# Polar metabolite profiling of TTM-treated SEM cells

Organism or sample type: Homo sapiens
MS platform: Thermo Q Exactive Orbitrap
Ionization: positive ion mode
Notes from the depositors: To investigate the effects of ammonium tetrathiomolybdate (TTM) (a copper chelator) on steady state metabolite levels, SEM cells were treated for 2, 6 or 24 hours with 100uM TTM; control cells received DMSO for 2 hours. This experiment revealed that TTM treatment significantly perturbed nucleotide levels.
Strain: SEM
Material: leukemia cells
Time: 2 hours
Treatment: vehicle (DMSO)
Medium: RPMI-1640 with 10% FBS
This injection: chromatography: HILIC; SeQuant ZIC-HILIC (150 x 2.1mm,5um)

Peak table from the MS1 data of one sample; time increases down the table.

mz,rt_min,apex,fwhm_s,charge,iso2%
263.050,9.70,3.3e5,17,-,-
301.103,9.70,3.3e5,23,-,-
563.123,9.70,3.3e5,15,-,-
473.266,9.70,3.0e5,117,-,-
153.103,9.70,1.7e5,25,-,-
184.054,9.70,1.7e5,16,-,-
748.103,9.70,1.6e5,7,-,-
357.009,9.70,1.5e5,8,-,-
88.040,9.72,8.8e5,15,-,-
139.056,9.72,8.7e5,10,-,-
192.051,9.72,2.8e5,17,-,-
355.012,9.72,2.5e5,15,-,-
74.024,9.72,2.4e5,22,-,-
299.088,9.72,2.3e5,14,-,-
716.158,9.72,2.3e5,14,-,-
159.150,9.72,1.9e5,127,-,-
95.061,9.72,1.6e5,66,-,-
560.080,9.72,1.5e5,7,-,-
361.125,9.72,1.4e5,21,-,-
187.081,9.72,1.2e5,6,-,-
185.071,9.74,9.0e5,36,-,-
380.120,9.74,6.2e5,124,-,-
691.140,9.74,5.7e5,14,1,-
274.069,9.74,3.6e5,14,-,-
221.085,9.74,3.5e5,22,-,-
273.072,9.74,3.2e5,16,-,-
376.027,9.74,3.2e5,14,-,-
404.119,9.74,3.0e5,32,-,-
543.027,9.74,2.9e5,18,-,-
178.123,9.74,2.3e5,125,-,-
166.050,9.74,2.0e5,8,-,-
158.082,9.74,1.4e5,13,-,-
536.167,9.74,1.4e5,8,-,-
112.095,9.74,1.3e5,8,-,-
179.082,9.74,1.2e5,6,-,-
250.051,9.76,1.8e5,35,-,-
273.000,9.76,1.7e5,10,-,-
357.093,9.76,1.2e5,10,-,-
420.320,9.76,1.1e5,14,-,-
370.135,9.78,4.1e5,18,-,-
315.081,9.78,3.5e5,14,-,-
154.050,9.78,2.9e5,31,-,-
193.009,9.78,1.9e5,20,-,-
224.056,9.78,1.7e5,16,-,-
203.055,9.78,1.6e5,17,-,-
310.114,9.80,7.6e5,38,-,-
184.085,9.80,7.4e5,33,-,-
98.984,9.80,4.9e5,33,-,-
166.062,9.80,4.3e5,22,-,-
336.141,9.80,1.9e5,9,-,-
366.084,9.80,1.7e5,10,-,-
140.011,9.80,1.6e5,22,-,-
378.070,9.80,1.5e5,9,-,-
356.120,9.80,1.3e5,16,-,-
120.102,9.81,1.8e5,50,-,-
357.082,9.81,1.5e5,21,-,-
412.146,9.81,1.4e5,10,-,-
214.035,9.83,4.3e5,14,-,-
257.077,9.83,2.4e5,21,-,-
239.067,9.83,2.1e5,20,-,-
359.109,9.83,1.8e5,18,-,-
284.098,9.83,1.7e5,10,-,-
452.141,9.83,1.6e5,14,-,-
424.110,9.83,1.3e5,9,-,-
371.109,9.83,1.2e5,46,-,-
74.060,9.83,1.2e5,17,-,-
174.077,9.85,6.0e5,22,-,-
222.030,9.85,5.9e5,40,-,-
173.021,9.85,5.5e5,12,-,-
611.103,9.85,4.4e5,15,-,-
279.119,9.85,4.2e5,15,-,-
128.035,9.85,4.1e5,67,-,-
234.077,9.85,3.9e5,21,-,-
184.090,9.85,2.7e5,26,-,-
210.061,9.85,2.2e5,12,-,-
166.027,9.85,2.0e5,21,-,-
294.055,9.85,1.8e5,12,-,-
464.141,9.85,1.7e5,8,-,-
270.061,9.85,1.6e5,41,-,-
420.065,9.85,1.2e5,12,-,-
288.108,9.85,1.1e5,7,-,-
489.116,9.87,8.7e5,10,1,-
286.104,9.87,5.1e5,15,-,-
284.077,9.87,3.4e5,21,-,-
136.022,9.87,1.8e5,33,-,-
396.065,9.87,1.8e5,9,-,-
342.082,9.87,1.6e5,21,-,-
248.113,9.87,1.4e5,7,-,-
114.115,9.87,1.4e5,47,-,-
377.120,9.87,1.3e5,21,-,-
115.087,9.87,1.3e5,7,-,-
207.124,9.87,1.1e5,7,-,-
185.092,9.89,7.2e5,5,-,-
450.020,9.89,3.1e5,16,-,-
321.054,9.89,2.8e5,13,-,-
448.049,9.89,2.2e5,15,-,-
428.141,9.89,1.9e5,20,-,-
301.054,9.89,1.6e5,12,-,-
321.130,9.89,1.5e5,35,-,-
141.066,9.89,1.5e5,27,-,-
271.104,9.89,1.4e5,7,-,-
264.072,9.89,1.4e5,13,-,-
161.056,9.89,1.3e5,9,-,-
277.151,9.91,2.8e5,14,-,-
414.125,9.91,1.2e5,20,-,-
166.064,9.93,9.4e5,12,-,-
161.129,9.93,7.7e5,22,-,-
104.111,9.93,2.9e5,21,-,-
155.107,9.93,1.2e5,52,-,-
360.141,9.95,2.9e5,16,-,-
379.107,9.95,2.4e5,24,-,-
625.117,9.95,2.3e5,15,-,-
542.137,9.95,2.1e5,18,-,-
166.083,9.95,2.0e5,17,-,-
303.083,9.95,1.7e5,9,-,-
199.181,9.95,1.7e5,21,-,-
965.101,9.95,1.7e5,17,-,-
210.101,9.95,1.6e5,51,-,-
294.101,9.95,1.5e5,13,-,-
103.039,9.95,1.5e5,16,-,-
129.103,9.95,1.3e5,30,-,-
163.133,9.95,1.0e5,7,-,-
359.061,9.97,6.8e5,20,-,-
245.114,9.97,4.9e5,15,-,-
791.157,9.97,3.1e5,14,-,-
212.044,9.97,2.3e5,9,-,-
576.178,9.97,2.1e5,23,-,-
116.144,9.97,1.6e5,39,-,-
166.051,9.97,1.4e5,15,-,-
207.070,9.97,1.1e5,6,-,-
286.249,9.97,1.1e5,12,-,-
227.067,9.99,1.6e5,20,-,-
138.055,10.01,7.5e5,21,-,-
374.109,10.01,6.8e5,47,-,-
192.068,10.01,2.2e5,24,-,-
284.033,10.01,1.5e5,24,-,-
152.035,10.01,1.2e5,8,-,-
338.125,10.01,1.2e5,7,-,-
394.135,10.03,5.6e5,33,-,-
270.045,10.03,5.3e5,24,-,-
630.072,10.03,5.2e5,17,1,-
339.121,10.03,4.3e5,12,-,-
422.037,10.03,2.6e5,15,-,-
435.101,10.03,2.6e5,24,-,-
116.107,10.03,2.4e5,113,-,-
400.088,10.03,2.2e5,38,-,-
324.060,10.03,1.9e5,15,-,-
72.045,10.03,1.7e5,37,-,-
271.093,10.03,1.5e5,35,-,-
269.107,10.03,1.5e5,29,-,-
100.076,10.03,1.2e5,15,-,-
227.103,10.03,1.1e5,12,-,-
213.094,10.03,9.5e4,10,-,-
104.111,10.05,3.4e5,17,-,-
405.010,10.05,3.4e5,17,-,-
269.049,10.05,2.0e5,21,-,-
167.069,10.06,5.6e5,22,-,-
377.159,10.06,2.6e5,10,-,-
279.130,10.06,2.6e5,13,-,-
263.077,10.06,2.0e5,31,-,-
813.138,10.06,1.8e5,13,-,-
757.090,10.06,1.6e5,15,-,-
117.114,10.08,4.8e5,13,-,-
260.054,10.08,2.3e5,13,-,-
188.053,10.08,2.2e5,12,-,-
615.155,10.08,2.2e5,17,-,-
361.103,10.08,1.4e5,12,-,-
115.087,10.08,1.3e5,14,-,-
244.191,10.08,1.2e5,10,-,-
372.114,10.08,1.1e5,13,-,-
162.073,10.08,1.0e5,9,-,-
363.093,10.08,9.7e4,9,-,-
129.066,10.08,9.5e4,9,-,-
196.082,10.10,5.4e5,22,-,-
105.104,10.10,1.8e5,35,-,-
276.119,10.10,1.7e5,18,-,-
313.144,10.10,1.4e5,79,-,-
266.116,10.10,1.4e5,22,-,-
191.165,10.12,2.5e5,596,-,-
244.049,10.12,2.3e5,15,-,-
144.048,10.12,1.6e5,15,-,-
436.109,10.12,1.4e5,15,-,-
336.130,10.12,1.2e5,12,-,-
181.061,10.12,1.2e5,18,-,-
117.139,10.12,1.2e5,9,-,-
536.167,10.12,1.1e5,20,-,-
445.384,10.12,9.9e4,23,-,-
112.051,10.12,9.3e4,8,-,-
122.072,10.14,3.1e5,21,-,-
164.092,10.14,1.2e5,14,-,-
340.065,10.16,1.9e5,15,-,-
86.060,10.16,1.4e5,16,-,-
114.115,10.16,1.3e5,30,-,-
265.112,10.18,9.1e5,33,-,-
233.066,10.18,5.2e5,15,-,-
254.066,10.18,1.4e5,10,-,-
318.119,10.18,1.2e5,9,-,-
181.098,10.18,1.0e5,8,-,-
478.120,10.20,1.0e5,9,-,-
215.056,10.22,3.6e5,18,-,-
